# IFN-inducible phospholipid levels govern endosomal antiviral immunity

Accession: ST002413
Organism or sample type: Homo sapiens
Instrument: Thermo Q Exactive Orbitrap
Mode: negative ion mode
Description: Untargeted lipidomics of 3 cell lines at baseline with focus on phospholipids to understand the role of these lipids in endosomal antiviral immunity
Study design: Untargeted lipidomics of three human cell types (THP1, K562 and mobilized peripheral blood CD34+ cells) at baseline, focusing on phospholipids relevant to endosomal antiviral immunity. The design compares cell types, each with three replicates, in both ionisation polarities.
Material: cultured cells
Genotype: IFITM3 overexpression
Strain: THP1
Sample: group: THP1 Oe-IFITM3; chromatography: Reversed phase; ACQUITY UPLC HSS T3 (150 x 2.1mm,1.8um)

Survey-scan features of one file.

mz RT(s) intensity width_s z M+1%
527.273 258 4.6e3 3 - -
481.268 258 1.9e4 4 - -
251.133 258 1.5e4 2 - -
241.182 260 3.3e4 106 - -
479.303 260 1.2e4 3 - -
242.185 261 4.9e3 15 - -
362.166 263 5.7e3 3 - -
1265.984 263 5.0e3 15 - -
293.181 263 9.2e3 3 - -
506.991 265 8.8e3 2 - -
341.181 265 4.5e3 3 - -
534.987 265 1.2e4 2 - -
1365.977 265 7.6e3 20 - -
442.995 265 5.2e3 2 - -
171.139 266 1.2e5 6 1 13
374.247 266 8.9e3 3 - -
209.094 269 4.6e3 7 - -
384.968 270 4.7e3 72 - -
150.067 271 2.3e4 18 - -
283.139 271 1.8e4 35 1 20
165.103 271 4.6e3 66 - -
217.076 271 4.5e3 73 - -
296.224 271 1.4e4 56 - -
512.962 271 6.5e3 3 - -
468.972 271 5.1e3 3 - -
168.002 272 9.9e3 72 - -
385.173 272 4.6e3 6 - -
267.198 272 1.8e4 4 1 20
171.027 272 5.8e3 119 - -
165.092 274 4.7e3 10 - -
293.214 274 2.8e4 4 1 21
150.067 274 2.2e4 5 - -
174.002 274 6.6e3 65 - -
385.966 274 4.9e3 17 - -
317.214 275 6.0e3 4 - -
291.198 275 5.7e3 4 - -
481.298 276 7.6e3 3 - -
661.279 277 5.8e3 3 - -
206.094 277 5.3e3 17 - -
211.134 278 8.3e4 4 1 14
